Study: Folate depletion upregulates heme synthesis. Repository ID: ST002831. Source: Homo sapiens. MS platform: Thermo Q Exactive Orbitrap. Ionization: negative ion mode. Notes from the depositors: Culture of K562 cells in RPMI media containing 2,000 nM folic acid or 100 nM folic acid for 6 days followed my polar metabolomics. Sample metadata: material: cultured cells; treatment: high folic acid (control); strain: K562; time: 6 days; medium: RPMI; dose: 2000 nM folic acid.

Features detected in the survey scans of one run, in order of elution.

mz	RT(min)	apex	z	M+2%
262.038	8.51	2.1e5	-	-
229.046	8.51	2.0e5	-	-
246.057	8.51	1.9e5	-	-
330.046	8.51	1.6e5	-	-
314.051	8.51	1.6e5	-	-
258.061	8.51	1.3e5	-	-
279.001	8.51	1.3e5	-	-
375.114	8.51	1.2e5	-	-
246.062	8.51	1.2e5	-	-
239.019	8.51	1.2e5	-	-
270.797	8.51	1.0e5	-	-
344.110	8.51	9.5e4	-	-
373.088	8.51	9.1e4	-	-
238.035	8.51	9.1e4	-	-
342.047	8.53	9.5e4	-	-
88.004	8.54	8.3e5	-	-
318.047	8.54	7.7e5	-	-
232.046	8.54	7.4e5	1	-
144.870	8.54	7.3e5	-	-
146.867	8.54	7.1e5	-	-
217.083	8.54	6.0e5	-	-
260.041	8.54	5.8e5	-	-
285.025	8.54	5.6e5	-	-
201.040	8.54	5.6e5	-	-
365.073	8.54	5.2e5	-	-
326.065	8.54	4.5e5	-	-
193.035	8.54	4.0e5	-	-
230.030	8.54	3.5e5	-	-
240.015	8.54	2.9e5	-	-
130.889	8.54	2.8e5	-	-
321.049	8.54	2.8e5	-	-
148.864	8.54	2.8e5	-	-
290.052	8.54	2.6e5	-	-
72.993	8.54	2.6e5	-	-
321.083	8.54	2.4e5	-	-
334.058	8.54	2.3e5	-	-
213.040	8.54	1.8e5	-	-
234.025	8.54	1.8e5	-	-
358.126	8.54	1.7e5	-	-
134.895	8.54	1.7e5	-	-
328.061	8.54	1.6e5	-	-
272.041	8.54	1.6e5	-	-
267.039	8.54	1.5e5	-	-
323.063	8.54	1.5e5	-	-
237.124	8.54	1.5e5	-	-
299.041	8.54	1.4e5	-	-
303.035	8.54	1.4e5	-	-
272.974	8.54	1.4e5	-	-
279.181	8.54	1.3e5	-	-
360.057	8.54	1.3e5	-	-
285.073	8.54	1.2e5	-	-
299.052	8.54	1.2e5	-	-
362.073	8.54	1.2e5	-	-
237.004	8.54	1.2e5	-	-
337.058	8.54	1.1e5	-	-
241.046	8.54	1.1e5	-	-
426.067	8.54	1.1e5	-	-
443.996	8.54	1.0e5	-	-
336.056	8.54	1.0e5	-	-
283.958	8.54	9.9e4	-	-
493.099	8.54	9.8e4	-	-
327.057	8.54	9.4e4	-	-
240.003	8.54	9.1e4	-	-
331.078	8.54	8.9e4	-	-
243.062	8.56	1.3e5	-	-
351.015	8.56	9.2e4	-	-
383.047	8.58	8.4e5	1	-
208.935	8.58	8.3e5	-	-
99.009	8.58	7.2e5	-	-
112.985	8.58	6.6e5	-	-
135.048	8.58	5.5e5	-	-
238.007	8.58	4.7e5	-	-
161.026	8.58	4.0e5	-	-
194.997	8.58	4.0e5	-	-
130.015	8.58	3.9e5	-	-
160.025	8.58	3.9e5	-	-
157.014	8.58	3.5e5	-	-
128.892	8.58	3.4e5	-	-
245.030	8.58	3.4e5	-	-
88.040	8.58	2.9e5	-	-
169.025	8.58	2.8e5	-	-
316.981	8.58	2.8e5	-	-
228.051	8.58	2.8e5	-	-
214.036	8.58	2.4e5	-	-
232.925	8.58	2.2e5	-	-
288.909	8.58	1.9e5	-	-
234.062	8.58	1.8e5	-	-
253.035	8.58	1.8e5	-	-
231.062	8.58	1.7e5	-	-
100.040	8.58	1.5e5	-	-
276.072	8.58	1.4e5	-	-
258.025	8.58	1.3e5	-	-
268.800	8.58	1.3e5	-	-
335.060	8.58	1.1e5	-	-
275.088	8.58	1.1e5	-	-
465.100	8.58	1.0e5	-	-
241.000	8.58	1.0e5	-	-
361.007	8.58	9.5e4	-	-
320.062	8.58	9.1e4	-	-
344.063	8.58	9.0e4	-	-
